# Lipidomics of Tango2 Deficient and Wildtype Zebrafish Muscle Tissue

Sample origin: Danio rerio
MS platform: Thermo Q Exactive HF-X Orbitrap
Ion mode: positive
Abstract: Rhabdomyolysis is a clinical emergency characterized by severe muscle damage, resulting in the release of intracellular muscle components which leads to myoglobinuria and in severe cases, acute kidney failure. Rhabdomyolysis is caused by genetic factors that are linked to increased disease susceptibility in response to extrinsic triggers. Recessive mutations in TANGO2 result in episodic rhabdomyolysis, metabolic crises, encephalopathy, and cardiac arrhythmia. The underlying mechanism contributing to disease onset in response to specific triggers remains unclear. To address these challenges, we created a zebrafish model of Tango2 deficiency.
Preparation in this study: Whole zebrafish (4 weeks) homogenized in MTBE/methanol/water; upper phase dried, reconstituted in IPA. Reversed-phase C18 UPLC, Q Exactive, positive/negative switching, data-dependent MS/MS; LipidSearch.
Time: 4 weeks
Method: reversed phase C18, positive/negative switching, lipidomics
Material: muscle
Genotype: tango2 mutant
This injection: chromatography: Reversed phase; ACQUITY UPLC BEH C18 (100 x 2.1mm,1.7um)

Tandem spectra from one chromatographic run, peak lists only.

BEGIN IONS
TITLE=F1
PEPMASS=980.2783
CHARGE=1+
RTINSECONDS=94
73.0474 268
89.0600 46
91.0580 438
97.0656 42
105.0711 47
149.0448 172
167.0556 486
184.0736 46
221.0840 190
225.0435 398
239.0955 628
281.0514 108
285.0100 220
299.0622 999
341.0196 76
344.9753 144
355.0702 507
359.0288 825
415.0369 210
418.9980 76
429.0901 172
503.1104 53
END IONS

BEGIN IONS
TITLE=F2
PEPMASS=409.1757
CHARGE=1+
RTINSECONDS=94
123.0803 658
289.1039 999
END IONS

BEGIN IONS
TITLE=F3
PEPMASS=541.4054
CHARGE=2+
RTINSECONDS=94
452.3811 23
452.8831 109
453.3891 999
453.8908 438
541.4055 218
END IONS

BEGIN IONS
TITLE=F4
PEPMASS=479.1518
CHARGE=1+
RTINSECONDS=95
97.0112 999
479.1519 75
END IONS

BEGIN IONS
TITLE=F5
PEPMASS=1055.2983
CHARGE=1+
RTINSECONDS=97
73.0475 459
91.0580 466
149.0451 237
167.0557 512
221.0850 228
225.0431 497
226.0447 107
239.0954 727
240.0965 216
281.0515 124
285.0099 322
286.0106 116
299.0621 999
300.0626 341
344.9773 167
355.0704 760
356.0712 356
359.0291 598
360.0300 282
415.0364 185
416.0384 106
429.0893 102
END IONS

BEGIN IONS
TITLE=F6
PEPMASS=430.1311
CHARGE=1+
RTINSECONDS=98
97.0112 999
430.1313 56
END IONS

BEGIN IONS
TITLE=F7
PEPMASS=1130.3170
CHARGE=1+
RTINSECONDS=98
91.0580 542
149.0452 310
167.0558 611
216.0323 270
221.0849 274
225.0430 658
226.0437 140
239.0952 894
240.0964 232
285.0100 393
299.0623 999
300.0630 282
301.0612 220
344.9744 134
355.0704 712
356.0701 296
357.0680 265
359.0288 769
360.0307 263
361.0277 269
415.0374 144
429.0872 187
END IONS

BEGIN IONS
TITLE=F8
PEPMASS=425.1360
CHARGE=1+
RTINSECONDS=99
57.9236 281
81.1010 284
82.0678 326
106.0122 269
123.1171 348
215.9654 564
216.0038 999
284.6840 390
366.0282 326
END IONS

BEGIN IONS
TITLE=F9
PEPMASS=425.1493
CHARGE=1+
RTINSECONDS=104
52.0347 27
69.0705 33
80.0048 23
81.0705 31
83.0864 27
95.0863 24
123.1170 80
170.1348 24
170.8860 25
172.9636 24
184.1315 26
202.1078 86
284.1866 39
289.9476 25
381.0242 34
384.7366 68
425.1436 999
END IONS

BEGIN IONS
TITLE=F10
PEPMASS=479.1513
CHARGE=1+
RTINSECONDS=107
97.0112 999
146.9820 75
479.1516 72
END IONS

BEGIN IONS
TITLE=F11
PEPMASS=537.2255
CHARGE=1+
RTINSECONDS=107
53.0139 27
109.1018 37
123.0804 50
184.0724 107
201.9436 31
214.0492 31
481.1524 45
537.2297 999
END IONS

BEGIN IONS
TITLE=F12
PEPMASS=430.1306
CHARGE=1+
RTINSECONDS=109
97.0112 999
430.1312 60
END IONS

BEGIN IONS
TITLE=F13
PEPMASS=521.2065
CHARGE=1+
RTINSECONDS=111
60.0816 26
86.0971 87
87.1004 25
104.1073 29
125.0003 33
162.9559 135
184.0736 999
185.0772 419
186.0782 365
187.0817 26
END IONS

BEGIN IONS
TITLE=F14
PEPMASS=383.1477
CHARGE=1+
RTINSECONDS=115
60.9173 7
81.0706 15
95.0861 8
109.1013 10
116.0713 7
119.0496 8
119.0858 9
121.1015 7
168.1022 14
194.1185 9
210.0903 10
343.1356 304
360.0298 7
363.1418 153
383.1482 999
END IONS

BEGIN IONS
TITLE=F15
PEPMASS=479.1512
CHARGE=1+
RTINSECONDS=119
97.0112 999
479.1513 65
END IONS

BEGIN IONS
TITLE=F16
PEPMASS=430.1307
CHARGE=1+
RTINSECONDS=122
97.0112 999
430.1319 59
END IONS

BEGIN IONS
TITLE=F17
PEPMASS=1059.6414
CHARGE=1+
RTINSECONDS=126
86.0971 52
104.1074 41
184.0737 999
216.0247 26
518.3239 34
542.3254 43
END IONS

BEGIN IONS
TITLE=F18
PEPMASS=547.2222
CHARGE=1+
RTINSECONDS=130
67.0550 28
81.0706 41
86.0970 126
87.1003 24
93.0707 23
104.1074 48
109.1015 30
123.0816 25
125.0006 38
162.9559 836
184.0736 999
185.0771 405
186.0779 319
187.0820 37
215.2505 45
215.2758 234
294.1121 21
301.6820 32
364.2677 29
385.2734 61
394.3868 21
547.2277 185
END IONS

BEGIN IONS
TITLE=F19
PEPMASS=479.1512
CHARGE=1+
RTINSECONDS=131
97.0112 999
215.6254 21
479.1526 78
END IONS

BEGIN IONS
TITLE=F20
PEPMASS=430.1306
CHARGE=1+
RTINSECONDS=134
97.0112 999
430.1318 59
END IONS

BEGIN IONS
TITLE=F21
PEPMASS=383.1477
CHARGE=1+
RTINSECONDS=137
81.0704 13
95.0859 6
109.1016 8
119.0494 11
210.0903 12
343.1357 285
360.0276 9
363.1418 141
383.1482 999
END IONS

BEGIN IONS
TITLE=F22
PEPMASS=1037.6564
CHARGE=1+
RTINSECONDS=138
86.0970 42
104.1074 38
184.0736 999
494.3246 36
544.3412 35
END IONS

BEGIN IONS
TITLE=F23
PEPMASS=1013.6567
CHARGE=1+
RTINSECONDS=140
86.0971 41
104.1074 30
184.0736 999
494.3254 50
520.3403 40
END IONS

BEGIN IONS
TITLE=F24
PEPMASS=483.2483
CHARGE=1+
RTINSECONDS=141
67.0550 21
69.0706 21
81.0705 30
86.0970 56
95.0861 32
109.1015 21
125.0000 21
146.9818 460
184.0735 999
185.0770 205
337.2737 180
359.2559 23
483.2496 83
END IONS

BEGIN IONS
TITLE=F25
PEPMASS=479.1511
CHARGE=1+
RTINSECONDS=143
97.0112 999
479.1512 64
END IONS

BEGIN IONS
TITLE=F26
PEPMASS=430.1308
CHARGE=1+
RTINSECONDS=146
97.0112 999
430.1311 60
END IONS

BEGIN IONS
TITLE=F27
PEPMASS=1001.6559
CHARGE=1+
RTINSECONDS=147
86.0971 37
104.1075 28
184.0736 999
215.0845 51
482.3251 46
520.3409 46
END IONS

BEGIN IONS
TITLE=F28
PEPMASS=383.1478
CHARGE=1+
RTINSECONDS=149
81.0705 12
109.1018 8
210.0894 12
216.8764 19
296.2956 7
327.0782 10
343.1355 300
363.1418 141
383.1480 999
END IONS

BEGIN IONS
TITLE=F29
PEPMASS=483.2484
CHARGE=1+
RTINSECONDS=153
67.0551 23
69.0705 29
81.0704 39
86.0970 57
95.0861 35
104.1075 49
124.9998 21
146.9819 527
184.0736 999
185.0771 203
337.2741 217
359.2550 22
483.2498 119
END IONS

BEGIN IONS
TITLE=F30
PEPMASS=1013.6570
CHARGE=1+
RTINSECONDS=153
86.0970 49
104.1074 76
184.0736 999
494.3253 71
520.3405 49
END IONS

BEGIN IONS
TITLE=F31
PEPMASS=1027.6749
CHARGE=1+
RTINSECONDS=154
86.0971 49
104.1074 42
184.0737 999
508.3393 45
520.3409 47
END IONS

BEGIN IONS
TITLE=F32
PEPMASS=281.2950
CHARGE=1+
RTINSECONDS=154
281.0531 14
281.0993 9
281.1356 8
281.2954 999
END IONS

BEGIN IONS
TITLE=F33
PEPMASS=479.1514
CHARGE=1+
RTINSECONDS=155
97.0112 999
216.0197 24
337.2740 40
479.1524 69
END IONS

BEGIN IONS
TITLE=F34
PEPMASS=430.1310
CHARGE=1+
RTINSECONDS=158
97.0112 999
430.1322 58
END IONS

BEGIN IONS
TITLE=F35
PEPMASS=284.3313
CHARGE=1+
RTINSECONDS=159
60.0814 10
284.3313 999
END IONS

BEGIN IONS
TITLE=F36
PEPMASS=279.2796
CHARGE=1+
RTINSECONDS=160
201.0473 12
219.0571 14
279.2798 999
END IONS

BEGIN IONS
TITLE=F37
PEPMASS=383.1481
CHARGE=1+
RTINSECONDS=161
57.0706 6
81.0705 11
95.0859 6
210.0903 12
323.1289 6
327.0779 38
343.1356 282
363.1419 141
383.1482 999
END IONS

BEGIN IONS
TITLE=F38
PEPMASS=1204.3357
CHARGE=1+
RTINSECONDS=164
91.0579 359
104.1077 311
149.0449 305
167.0558 666
218.8065 200
221.0851 272
225.0431 647
239.0948 749
240.0962 202
285.0091 316
299.0622 999
300.0628 306
301.0597 194
344.9782 142
355.0700 595
356.0728 225
357.0680 156
359.0292 795
360.0288 271
361.0275 206
415.0378 168
429.0908 154
END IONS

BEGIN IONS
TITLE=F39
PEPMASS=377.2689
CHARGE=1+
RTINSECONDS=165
81.0707 123
95.0861 159
109.1016 169
119.0858 123
121.1016 156
123.1173 109
131.0861 120
133.1015 151
135.1173 115
145.1012 123
147.1169 120
159.1173 149
161.1324 151
173.1327 200
175.1482 144
187.1486 199
201.1642 258
243.2111 141
267.2112 407
285.2216 672
303.2318 175
377.2672 999
END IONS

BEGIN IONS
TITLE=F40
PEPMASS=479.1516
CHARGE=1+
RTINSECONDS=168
97.0112 999
215.3175 44
479.1521 73
END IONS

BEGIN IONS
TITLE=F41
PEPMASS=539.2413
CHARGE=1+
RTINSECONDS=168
62.0168 39
104.1075 61
147.0805 74
154.8632 32
184.0742 97
189.9839 35
246.0419 38
375.1795 66
377.1925 40
401.8608 42
539.2431 999
END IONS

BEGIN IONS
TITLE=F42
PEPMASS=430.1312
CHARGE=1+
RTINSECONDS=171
97.0112 999
430.1314 59
END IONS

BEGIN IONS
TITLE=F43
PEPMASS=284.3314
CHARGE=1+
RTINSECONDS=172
60.0816 13
284.3314 999
END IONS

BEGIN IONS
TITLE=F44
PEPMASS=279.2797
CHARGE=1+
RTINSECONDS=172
201.0468 9
219.0563 9
279.2797 999
END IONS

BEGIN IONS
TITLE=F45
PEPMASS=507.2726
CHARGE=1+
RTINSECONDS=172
97.0110 7
184.0740 6
359.1855 13
507.2729 999
END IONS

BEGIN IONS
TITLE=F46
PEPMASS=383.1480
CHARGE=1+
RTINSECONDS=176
81.0528 7
81.0704 12
99.0634 13
109.1020 7
210.0895 14
215.0900 22
215.1163 21
309.2412 36
343.1357 300
360.0280 9
363.1418 139
383.1484 999
END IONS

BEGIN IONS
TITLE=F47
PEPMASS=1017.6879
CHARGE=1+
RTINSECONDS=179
86.0971 46
104.1076 49
184.0736 999
496.3405 53
522.3568 41
END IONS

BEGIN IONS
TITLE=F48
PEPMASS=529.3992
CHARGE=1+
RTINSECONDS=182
86.0971 59
104.1074 25
184.0736 999
215.2459 31
340.2929 43
388.2943 27
470.2950 43
END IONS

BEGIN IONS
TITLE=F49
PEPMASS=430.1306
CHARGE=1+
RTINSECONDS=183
97.0112 999
215.1917 28
430.1314 55
END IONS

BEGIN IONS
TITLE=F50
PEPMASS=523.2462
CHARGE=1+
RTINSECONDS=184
86.0971 68
125.0002 30
184.0736 999
185.0771 121
END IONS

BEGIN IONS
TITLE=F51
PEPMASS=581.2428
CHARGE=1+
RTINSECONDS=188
57.0706 266
60.9180 21
83.0498 163
91.0546 25
141.0703 20
147.1170 188
159.0803 22
163.0156 27
184.0736 25
189.1647 20
227.0464 31
239.0470 147
295.1094 46
337.0241 797
393.0869 491
413.0557 61
469.1184 354
525.1809 999
581.2435 944
END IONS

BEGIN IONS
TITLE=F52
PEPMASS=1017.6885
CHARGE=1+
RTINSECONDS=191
86.0971 38
104.1074 36
184.0736 999
496.3401 53
522.3556 44
END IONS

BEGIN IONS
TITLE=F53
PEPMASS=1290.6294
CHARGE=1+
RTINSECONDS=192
104.1075 61
184.0737 32
337.0237 62
393.0869 102
469.1209 46
525.1808 316
581.2436 999
637.3063 832
END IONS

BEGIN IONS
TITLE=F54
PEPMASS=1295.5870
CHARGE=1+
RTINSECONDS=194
104.1075 22
216.1814 25
659.2885 999
END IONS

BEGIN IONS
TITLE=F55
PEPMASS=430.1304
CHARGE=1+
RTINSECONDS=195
97.0112 999
215.1325 44
430.1314 53
END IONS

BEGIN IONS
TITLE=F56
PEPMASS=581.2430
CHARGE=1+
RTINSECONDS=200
57.0707 247
83.0498 160
91.0542 27
141.0693 27
147.1171 208
159.0798 33
163.0152 31
175.0151 25
189.1633 24
215.1479 66
227.0473 38
239.0473 155
295.1105 37
337.0241 858
393.0868 476
413.0551 56
469.1182 353
525.1811 999
581.2438 852
END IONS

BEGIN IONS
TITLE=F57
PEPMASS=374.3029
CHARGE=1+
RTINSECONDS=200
60.9197 7
374.3033 999
END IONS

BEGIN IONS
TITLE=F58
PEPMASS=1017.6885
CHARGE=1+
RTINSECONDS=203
86.0970 47
104.1075 232
184.0736 999
478.3305 32
496.3401 182
522.3559 93
END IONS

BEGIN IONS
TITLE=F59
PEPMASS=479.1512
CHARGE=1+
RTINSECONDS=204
86.0971 43
97.0112 999
479.1523 65
END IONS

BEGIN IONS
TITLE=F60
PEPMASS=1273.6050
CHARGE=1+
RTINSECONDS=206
147.1168 21
239.0469 21
337.0242 139
393.0874 167
469.1177 76
525.1813 397
581.2437 999
637.3065 445
END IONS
